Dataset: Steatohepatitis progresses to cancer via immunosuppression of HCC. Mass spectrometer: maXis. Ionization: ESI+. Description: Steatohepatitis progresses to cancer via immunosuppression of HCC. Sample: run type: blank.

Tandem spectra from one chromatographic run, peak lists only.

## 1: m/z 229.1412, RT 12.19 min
# ProductMz  norm. int.
115.965  0.06
119.973  0.12
122.084  0.05
129.970  0.05
142.989  0.09
145.955  0.13
148.090  0.16
163.967  0.05
165.967  0.06
174.085  0.09
182.888  0.04
184.892  0.05
186.943  0.07
186.980  0.04
205.991  0.04
229.140  1.00

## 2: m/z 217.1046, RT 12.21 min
# ProductMz  norm. int.
90.977  0.17
115.044  0.09
124.146  0.08
133.931  0.33
136.931  0.09
151.944  0.05
169.947  0.09
174.956  0.10
175.964  0.07
176.044  0.09
176.952  0.11
184.916  0.07
192.968  0.10
217.104  1.00

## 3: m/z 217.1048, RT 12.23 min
# ProductMz  norm. int.
90.976  0.12
133.930  0.21
135.930  0.18
152.947  0.08
157.103  0.09
160.069  0.08
176.949  0.10
192.962  0.08
194.966  0.13
215.124  0.09
217.104  1.00

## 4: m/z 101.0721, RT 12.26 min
# ProductMz  norm. int.
74.940  0.02
80.002  0.03
98.009  0.02
101.072  1.00

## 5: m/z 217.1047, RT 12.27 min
# ProductMz  norm. int.
115.962  0.08
117.940  0.08
133.931  0.40
143.966  0.07
151.942  0.16
154.087  0.05
169.954  0.08
174.958  0.08
175.112  0.06
192.154  0.07
217.104  1.00

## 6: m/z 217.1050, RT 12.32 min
# ProductMz  norm. int.
80.950  0.14
90.982  0.09
93.956  0.11
133.931  0.11
135.927  0.05
137.076  0.06
148.938  0.11
153.936  0.14
171.947  0.10
174.946  0.15
176.951  0.08
217.107  1.00

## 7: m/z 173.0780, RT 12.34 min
# ProductMz  norm. int.
130.064  0.11
133.909  0.07
151.922  0.06
151.937  0.07
158.065  0.14
173.080  1.00

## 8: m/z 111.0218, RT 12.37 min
# ProductMz  norm. int.
88.006  0.52
91.009  0.08
97.010  1.00
100.014  0.23
100.879  0.04
101.018  0.20
102.960  0.09
106.021  0.13
107.015  0.11
109.022  0.26
111.023  0.07

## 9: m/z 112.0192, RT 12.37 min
# ProductMz  norm. int.
79.003  0.09
88.006  1.00
89.002  0.23
90.007  0.14
92.005  0.12
94.001  0.13
97.011  0.72
97.117  0.10
97.996  0.17
98.013  0.16
100.012  0.54
106.018  0.44
109.019  0.13
110.016  0.16

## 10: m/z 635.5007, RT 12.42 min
# ProductMz  norm. int.
134.988  0.04
184.075  0.05
184.889  0.09
219.180  0.04
284.816  0.03
307.260  0.04
309.273  0.05
328.237  0.13
330.253  0.07
377.224  0.03
513.695  0.05
575.334  0.05
590.583  0.03
591.517  0.03
611.880  0.03
633.409  0.06
633.483  0.11
635.499  1.00

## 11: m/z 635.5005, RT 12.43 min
# ProductMz  norm. int.
173.020  0.04
224.054  0.04
264.236  0.04
328.237  0.06
330.250  0.05
331.261  0.07
335.176  0.03
351.290  0.03
466.970  0.03
477.189  0.04
577.518  0.04
587.502  0.06
615.559  0.06
619.569  0.04
633.323  0.08
633.426  0.10
633.485  0.10
635.506  1.00

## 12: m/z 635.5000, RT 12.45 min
# ProductMz  norm. int.
131.083  0.05
193.068  0.07
203.177  0.04
215.181  0.04
235.162  0.05
328.237  0.05
330.263  0.05
342.785  0.05
369.242  0.04
373.883  0.04
419.386  0.05
491.341  0.04
539.529  0.04
632.461  0.04
633.154  0.05
633.495  0.10
633.559  0.15
635.500  1.00

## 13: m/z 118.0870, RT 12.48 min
# ProductMz  norm. int.
76.933  0.04
118.086  1.00

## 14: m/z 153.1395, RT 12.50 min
# ProductMz  norm. int.
110.073  0.13
115.964  0.04
135.086  0.07
153.141  1.00

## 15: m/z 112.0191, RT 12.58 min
# ProductMz  norm. int.
79.001  0.34
79.998  0.13
84.994  0.13
88.005  0.65
89.003  0.16
91.009  0.11
92.993  0.09
93.065  0.06
97.012  1.00
100.015  0.17
106.014  0.14
107.013  0.26
109.020  0.66
112.018  0.11

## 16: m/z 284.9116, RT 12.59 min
# ProductMz  norm. int.
80.948  0.13
194.867  0.15
204.864  0.09
217.890  0.11
220.858  0.14
227.997  0.11
230.875  0.19
233.900  0.14
234.903  0.10
242.840  0.09
243.884  0.33
246.901  0.10
251.885  0.12
252.918  0.15
261.896  1.00
262.890  0.10
279.903  0.29
281.911  0.15

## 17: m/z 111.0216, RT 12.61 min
# ProductMz  norm. int.
84.995  0.14
88.006  1.00
92.049  0.14
97.011  0.89
98.009  0.38
100.013  0.14
101.051  0.12
106.017  0.35
108.012  0.14
109.023  0.26

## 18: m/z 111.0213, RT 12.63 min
# ProductMz  norm. int.
78.995  0.20
87.988  0.29
88.007  0.48
89.001  0.34
97.013  1.00
109.017  0.54

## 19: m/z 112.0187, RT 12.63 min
# ProductMz  norm. int.
79.001  0.40
80.000  0.18
88.005  1.00
89.001  0.51
97.009  0.82
98.008  0.21
100.013  0.37
101.011  0.40
106.014  0.21
107.012  0.28
109.017  0.56

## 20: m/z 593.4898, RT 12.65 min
# ProductMz  norm. int.
95.018  0.06
153.126  0.06
191.182  0.06
201.147  0.10
223.203  0.07
245.226  0.09
256.083  0.07
265.252  0.11
348.253  0.07
365.302  0.06
527.475  0.06
545.487  0.07
573.525  0.10
575.553  0.08
590.525  0.29
591.478  0.18
591.525  0.09
593.490  1.00

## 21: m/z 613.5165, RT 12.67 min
# ProductMz  norm. int.
139.141  0.07
186.018  0.08
223.134  0.12
279.113  0.07
307.185  0.07
317.254  0.07
327.327  0.07
425.405  0.12
475.831  0.08
523.643  0.08
565.548  0.11
571.035  0.07
596.541  0.09
610.297  0.14
611.369  0.07
611.500  0.24
611.892  0.07
613.522  1.00

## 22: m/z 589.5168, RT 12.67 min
# ProductMz  norm. int.
109.103  0.05
115.966  0.07
137.096  0.04
151.152  0.04
170.073  0.04
201.157  0.09
263.245  0.05
292.277  0.06
293.267  0.04
309.275  0.05
545.507  0.05
570.484  0.05
571.503  0.09
573.526  0.10
574.514  0.06
587.419  0.09
587.512  0.10
589.521  1.00

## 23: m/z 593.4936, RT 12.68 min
# ProductMz  norm. int.
134.109  0.07
145.098  0.06
155.107  0.07
164.157  0.06
205.154  0.06
313.894  0.07
496.685  0.07
501.483  0.07
527.502  0.11
545.494  0.09
573.505  0.11
574.487  0.06
574.535  0.12
590.519  0.22
591.421  0.08
591.493  0.09
591.529  0.11
593.489  1.00

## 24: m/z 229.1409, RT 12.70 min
# ProductMz  norm. int.
119.980  0.08
123.121  0.08
126.077  0.06
149.065  0.05
162.991  0.06
163.965  0.15
184.888  0.04
185.136  0.08
186.934  0.07
186.982  0.06
187.987  0.07
211.135  0.16
229.140  1.00

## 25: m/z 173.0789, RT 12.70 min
# ProductMz  norm. int.
114.045  0.10
130.056  0.07
154.087  0.08
173.078  1.00

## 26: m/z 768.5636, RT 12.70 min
# ProductMz  norm. int.
146.981  0.07
164.011  0.03
184.072  1.00
185.074  0.07
330.252  0.03
433.237  0.03
445.261  0.04
563.512  0.04
585.506  0.05
627.547  0.03
690.866  0.03
709.479  0.05
710.481  0.05
731.500  0.06
766.562  0.09

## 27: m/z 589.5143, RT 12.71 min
# ProductMz  norm. int.
121.100  0.08
124.007  0.11
125.135  0.08
173.118  0.11
187.147  0.09
293.248  0.08
352.337  0.07
424.719  0.08
446.728  0.07
527.481  0.08
571.514  0.10
572.467  0.08
573.527  0.24
587.371  0.08
587.421  0.11
587.501  0.24
587.536  0.28
589.517  1.00

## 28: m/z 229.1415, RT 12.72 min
# ProductMz  norm. int.
118.966  0.09
119.974  0.15
145.953  0.10
147.953  0.07
148.087  0.06
150.066  0.12
163.967  0.12
184.889  0.19
186.947  0.07
190.099  0.11
203.104  0.15
211.111  0.07
229.139  1.00

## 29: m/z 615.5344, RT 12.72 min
# ProductMz  norm. int.
93.064  0.05
222.108  0.06
223.132  0.10
233.177  0.05
250.227  0.07
284.220  0.07
298.275  0.09
308.893  0.07
339.195  0.05
387.323  0.05
400.990  0.06
523.453  0.05
535.585  0.05
611.916  0.07
612.493  0.12
613.411  0.05
613.515  0.80
615.534  1.00

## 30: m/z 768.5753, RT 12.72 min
# ProductMz  norm. int.
125.003  0.06
146.982  0.10
184.075  1.00
185.076  0.10
311.256  0.05
489.315  0.04
585.487  0.07
603.393  0.04
635.496  0.07
710.464  0.04
764.535  0.08
764.854  0.09
765.125  0.04
765.207  0.08
765.525  0.07
765.596  0.05
765.840  0.05
766.579  0.05

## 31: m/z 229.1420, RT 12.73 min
# ProductMz  norm. int.
142.995  0.06
162.998  0.04
163.976  0.04
174.106  0.06
182.895  0.03
184.887  0.07
186.978  0.05
189.114  0.05
224.806  0.05
229.142  1.00

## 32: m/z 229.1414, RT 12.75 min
# ProductMz  norm. int.
119.976  0.04
120.960  0.04
130.953  0.10
131.070  0.06
141.094  0.06
145.959  0.06
146.953  0.08
148.088  0.06
160.997  0.07
163.965  0.10
183.974  0.05
186.967  0.06
187.122  0.05
206.096  0.06
211.125  0.03
229.142  1.00

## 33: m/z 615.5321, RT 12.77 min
# ProductMz  norm. int.
88.047  0.03
95.045  0.03
95.089  0.03
125.096  0.03
135.005  0.03
137.129  0.03
184.884  0.04
223.129  0.08
255.994  0.04
286.042  0.04
402.354  0.04
436.057  0.03
473.398  0.03
479.006  0.03
499.441  0.03
612.482  0.04
613.522  0.24
615.534  1.00

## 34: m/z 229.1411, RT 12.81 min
# ProductMz  norm. int.
90.978  0.05
121.098  0.10
125.068  0.09
137.986  0.06
141.062  0.07
141.983  0.06
145.952  0.06
184.884  0.09
185.211  0.07
186.978  0.10
212.108  0.09
229.139  1.00

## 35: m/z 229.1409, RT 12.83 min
# ProductMz  norm. int.
116.951  0.13
145.956  0.29
149.072  0.05
163.967  0.09
169.077  0.10
184.077  0.12
184.884  0.12
186.987  0.14
188.976  0.11
189.114  0.06
229.140  1.00

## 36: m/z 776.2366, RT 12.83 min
# ProductMz  norm. int.
184.073  0.40
223.064  0.47
225.043  0.53
281.051  0.45
285.009  0.48
297.082  0.31
299.062  0.93
300.065  0.33
355.071  0.83
356.070  0.35
357.066  0.25
359.033  0.47
371.102  1.00
372.099  0.22
429.087  0.28
445.123  0.44
503.108  0.22
774.543  0.43

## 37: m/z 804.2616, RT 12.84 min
# ProductMz  norm. int.
121.027  0.15
164.010  0.21
184.080  0.22
223.020  0.14
375.158  0.15
534.810  0.16
582.402  0.15
601.315  0.14
664.585  0.18
747.482  0.19
748.488  0.15
760.538  0.22
800.482  0.15
800.572  0.18
801.216  0.16
802.577  0.20
802.728  0.18
804.263  1.00

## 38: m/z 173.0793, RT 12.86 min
# ProductMz  norm. int.
81.094  0.05
87.044  0.13
133.933  0.07
151.937  0.09
173.081  1.00

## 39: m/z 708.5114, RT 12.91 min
# ProductMz  norm. int.
251.049  0.19
392.242  0.19
439.215  0.31
440.215  0.23
495.266  0.57
551.329  0.38
607.394  0.95
608.397  0.49
663.458  0.97
664.467  0.41
665.475  0.25
705.470  0.59
705.808  0.40
705.853  0.20
706.153  0.35
706.482  0.84
706.804  0.20
708.516  1.00

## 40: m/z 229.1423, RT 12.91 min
# ProductMz  norm. int.
108.082  0.03
119.976  0.03
129.974  0.03
141.984  0.03
145.952  0.05
153.141  0.04
163.962  0.04
169.098  0.03
181.975  0.02
182.890  0.03
184.894  0.03
186.984  0.03
207.111  0.03
229.140  1.00

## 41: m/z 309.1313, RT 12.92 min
# ProductMz  norm. int.
158.962  0.06
168.073  0.09
182.965  0.12
193.935  0.05
209.181  0.12
242.847  0.12
250.262  0.10
264.827  0.10
268.878  0.06
307.143  0.10
307.303  0.06
309.131  1.00

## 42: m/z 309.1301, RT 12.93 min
# ProductMz  norm. int.
82.944  0.09
90.977  0.06
121.103  0.09
126.052  0.05
142.120  0.06
168.041  0.07
203.892  0.06
209.081  0.08
221.109  0.07
221.228  0.06
228.126  0.05
270.872  0.08
288.111  0.09
288.860  0.08
295.046  0.07
307.116  0.06
307.148  0.06
309.131  1.00

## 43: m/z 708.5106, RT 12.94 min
# ProductMz  norm. int.
184.071  0.11
439.206  0.37
495.270  0.37
496.262  0.15
551.333  0.38
607.392  0.53
608.402  0.16
641.520  0.19
642.508  0.12
663.453  0.70
664.456  0.56
704.462  0.16
705.466  0.56
705.822  0.17
706.154  0.56
706.495  0.45
706.829  0.19
708.516  1.00

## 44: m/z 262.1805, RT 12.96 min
# ProductMz  norm. int.
107.043  0.10
138.104  0.09
183.134  0.12
189.093  0.10
196.006  0.07
196.914  0.07
199.091  0.05
203.096  0.06
204.075  0.15
219.075  0.09
219.139  0.09
220.868  0.09
239.996  0.08
240.873  0.07
244.133  0.13
245.151  0.10
262.182  1.00

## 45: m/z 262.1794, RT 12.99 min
# ProductMz  norm. int.
116.968  0.08
137.099  0.08
174.128  0.10
194.016  0.07
194.994  0.10
195.105  0.09
207.139  0.05
228.898  0.06
238.859  0.07
243.879  0.06
244.885  0.08
262.180  1.00

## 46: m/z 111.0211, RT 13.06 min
# ProductMz  norm. int.
87.991  0.19
88.009  0.38
89.004  0.12
97.013  1.00
98.007  0.13
101.952  0.10
102.973  0.21
106.016  0.15
109.015  0.34

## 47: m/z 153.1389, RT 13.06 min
# ProductMz  norm. int.
84.080  0.03
110.077  0.07
124.089  0.05
133.930  0.06
153.140  1.00

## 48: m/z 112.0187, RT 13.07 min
# ProductMz  norm. int.
88.007  0.86
89.005  0.30
97.011  1.00
98.009  0.34
100.015  0.39
101.011  0.48
106.016  0.61
109.022  0.19

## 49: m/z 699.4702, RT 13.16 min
# ProductMz  norm. int.
80.949  0.80
82.947  0.16
85.104  0.14
279.254  0.14
279.281  0.18
339.292  0.40
340.290  0.14
362.926  0.16
391.297  0.15
433.785  0.21
561.539  0.16
613.524  0.14
635.496  0.27
641.510  0.48
642.508  0.23
696.460  0.17
697.345  0.17
699.469  1.00

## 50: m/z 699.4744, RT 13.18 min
# ProductMz  norm. int.
80.949  0.45
117.961  0.13
240.063  0.14
281.243  0.17
291.199  0.14
297.086  0.10
313.267  0.16
314.279  0.12
339.185  0.11
339.288  0.34
634.480  0.13
635.519  0.20
641.508  1.00
642.521  0.29
643.533  0.13
697.457  0.14
697.556  0.14
699.470  0.86

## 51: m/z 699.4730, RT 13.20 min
# ProductMz  norm. int.
80.951  0.69
129.089  0.12
184.071  0.10
188.999  0.10
192.159  0.16
257.264  0.12
313.276  0.28
339.283  0.09
390.275  0.10
477.315  0.11
561.522  0.18
635.500  0.22
641.520  0.88
642.520  0.44
656.106  0.10
696.509  0.15
696.573  0.15
699.466  1.00

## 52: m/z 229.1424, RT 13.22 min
# ProductMz  norm. int.
90.977  0.02
91.986  0.04
127.969  0.05
142.992  0.03
143.960  0.05
143.979  0.03
147.978  0.04
148.089  0.03
149.064  0.03
158.957  0.03
160.969  0.03
163.939  0.04
163.967  0.08
182.902  0.03
186.980  0.12
202.111  0.04
213.108  0.06
229.142  1.00

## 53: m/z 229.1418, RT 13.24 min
# ProductMz  norm. int.
90.979  0.05
105.071  0.06
108.046  0.06
126.058  0.04
129.968  0.04
131.963  0.06
147.953  0.06
160.971  0.06
163.967  0.14
182.900  0.04
184.888  0.07
186.957  0.06
186.982  0.10
187.979  0.05
188.978  0.04
190.097  0.06
202.891  0.04
229.142  1.00

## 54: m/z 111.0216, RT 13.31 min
# ProductMz  norm. int.
76.009  0.07
88.006  0.11
97.010  1.00
100.014  0.38
106.017  0.36
107.879  0.08
109.026  0.17

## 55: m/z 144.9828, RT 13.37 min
# ProductMz  norm. int.
98.063  0.05
102.053  0.03
104.045  0.05
121.967  1.00
123.869  0.04
123.965  0.14
131.963  0.25
137.980  0.04
144.984  0.99

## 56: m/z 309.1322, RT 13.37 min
# ProductMz  norm. int.
80.947  0.14
82.944  0.13
121.101  0.12
123.119  0.15
218.902  0.13
240.904  0.11
243.214  0.10
261.985  0.07
267.164  0.08
270.275  0.09
307.239  0.12
309.132  1.00

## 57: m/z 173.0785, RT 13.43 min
# ProductMz  norm. int.
87.044  0.09
101.072  0.13
130.061  0.04
132.061  0.05
133.933  0.15
173.079  1.00

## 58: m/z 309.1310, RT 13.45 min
# ProductMz  norm. int.
80.949  0.07
85.031  0.05
90.979  0.05
95.081  0.07
97.066  0.05
138.908  0.11
140.906  0.10
158.958  0.05
195.083  0.05
239.850  0.06
253.066  0.11
268.299  0.13
271.056  0.06
288.847  0.03
307.147  0.07
307.191  0.15
309.128  1.00

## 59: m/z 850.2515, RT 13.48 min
# ProductMz  norm. int.
207.033  0.17
223.062  0.52
285.013  0.24
299.061  0.29
300.063  0.17
307.262  0.18
355.072  1.00
356.073  0.28
357.055  0.25
359.026  0.30
371.101  0.66
372.100  0.30
373.102  0.18
429.097  0.30
430.084  0.17
445.118  0.27
807.997  0.23
850.258  0.25

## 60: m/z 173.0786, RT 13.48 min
# ProductMz  norm. int.
128.105  0.06
130.062  0.09
141.981  0.05
156.080  0.08
173.080  1.00

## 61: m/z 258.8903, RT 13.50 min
# ProductMz  norm. int.
90.978  1.00
91.034  0.13
98.064  0.08
137.131  0.06
162.106  0.07
213.091  0.12
216.120  0.13
257.109  0.08
257.138  0.05
257.173  0.09

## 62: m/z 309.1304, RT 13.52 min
# ProductMz  norm. int.
82.946  0.27
140.888  0.07
140.904  0.11
158.950  0.13
173.868  0.04
200.082  0.07
228.878  0.09
235.101  0.05
239.149  0.11
270.058  0.07
270.278  0.05
307.154  0.13
307.243  0.09
309.129  1.00

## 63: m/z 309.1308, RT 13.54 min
# ProductMz  norm. int.
80.950  0.08
138.910  0.12
192.141  0.08
227.042  0.09
244.891  0.08
252.859  0.12
267.136  0.10
270.282  0.10
307.158  0.22
307.216  0.10
307.310  0.13
309.130  1.00

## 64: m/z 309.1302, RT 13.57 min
# ProductMz  norm. int.
82.946  0.10
83.010  0.11
90.979  0.26
140.906  0.28
169.044  0.09
212.201  0.08
253.179  0.08
267.060  0.08
307.073  0.04
309.130  1.00

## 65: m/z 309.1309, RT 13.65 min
# ProductMz  norm. int.
80.948  0.07
82.942  0.16
117.060  0.08
138.907  0.09
140.067  0.06
169.128  0.10
190.904  0.09
210.156  0.08
224.139  0.08
227.228  0.06
240.969  0.06
241.909  0.09
242.847  0.07
258.995  0.05
269.870  0.09
283.975  0.09
293.180  0.07
309.130  1.00

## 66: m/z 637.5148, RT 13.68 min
# ProductMz  norm. int.
161.020  0.03
208.889  0.02
227.104  0.04
241.196  0.04
282.092  0.02
310.323  0.03
330.254  0.12
331.251  0.04
581.484  0.02
593.590  0.03
595.016  0.02
610.443  0.03
633.907  0.02
634.474  0.05
635.430  0.07
635.497  0.38
635.578  0.03
637.516  1.00

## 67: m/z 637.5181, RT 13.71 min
# ProductMz  norm. int.
97.068  0.02
149.135  0.02
163.004  0.02
219.132  0.01
231.138  0.01
243.215  0.01
273.185  0.01
315.190  0.01
330.253  0.19
332.255  0.01
333.286  0.01
472.032  0.01
547.841  0.01
574.543  0.01
589.533  0.01
594.315  0.01
635.498  0.17
637.518  1.00

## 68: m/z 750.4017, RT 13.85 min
# ProductMz  norm. int.
184.073  0.08
190.909  0.05
388.227  0.04
489.166  0.04
613.519  0.04
637.302  0.04
653.313  0.04
669.440  0.04
693.353  0.12
694.358  0.06
696.353  0.06
709.379  1.00
710.321  0.05
710.381  0.46
711.380  0.41
712.372  0.17
712.953  0.04
713.377  0.04

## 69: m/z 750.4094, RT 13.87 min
# ProductMz  norm. int.
487.865  0.04
631.427  0.05
693.343  0.08
695.357  0.09
709.382  1.00
710.383  0.41
711.005  0.03
711.380  0.35
712.381  0.18
746.510  0.05
747.581  0.04

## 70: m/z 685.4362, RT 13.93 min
# ProductMz  norm. int.
80.950  0.04
195.014  0.03
274.972  0.04
352.921  0.03
382.988  0.04
384.158  0.03
514.971  0.03
578.969  0.04
626.203  0.03
628.422  0.03
642.495  0.03
643.830  0.03
682.537  0.03
682.625  0.03
682.653  0.03
683.458  0.05
683.554  0.15
685.439  1.00

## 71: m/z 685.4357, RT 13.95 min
# ProductMz  norm. int.
164.008  0.02
195.171  0.02
196.240  0.03
218.922  0.03
311.057  0.02
346.171  0.02
362.947  0.02
389.060  0.02
400.825  0.03
574.736  0.03
619.510  0.02
650.552  0.02
661.478  0.03
665.456  0.02
681.514  0.02
683.556  0.08
683.603  0.02
685.437  1.00

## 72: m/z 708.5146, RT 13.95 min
# ProductMz  norm. int.
307.110  0.19
327.081  0.26
383.136  0.43
439.204  0.89
440.213  0.17
495.265  1.00
496.273  0.33
497.281  0.18
551.329  0.60
552.347  0.36
553.339  0.17
607.388  0.72
608.400  0.27
637.524  0.56
663.451  0.95
664.462  0.64
665.474  0.19
708.510  0.96

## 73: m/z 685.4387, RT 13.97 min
# ProductMz  norm. int.
155.017  0.02
184.891  0.02
190.903  0.02
308.259  0.03
453.515  0.02
513.250  0.02
514.928  0.02
522.467  0.03
525.502  0.02
574.513  0.03
641.465  0.05
645.594  0.03
647.497  0.05
665.461  0.04
681.714  0.04
682.634  0.05
683.560  0.14
685.436  1.00

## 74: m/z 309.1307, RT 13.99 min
# ProductMz  norm. int.
79.054  0.11
80.949  0.06
82.947  0.06
95.092  0.14
121.106  0.11
125.094  0.12
130.122  0.11
151.151  0.06
172.915  0.08
177.172  0.12
187.149  0.10
240.128  0.07
261.221  0.07
267.157  0.07
269.312  0.08
307.223  0.07
307.257  0.07
309.132  1.00
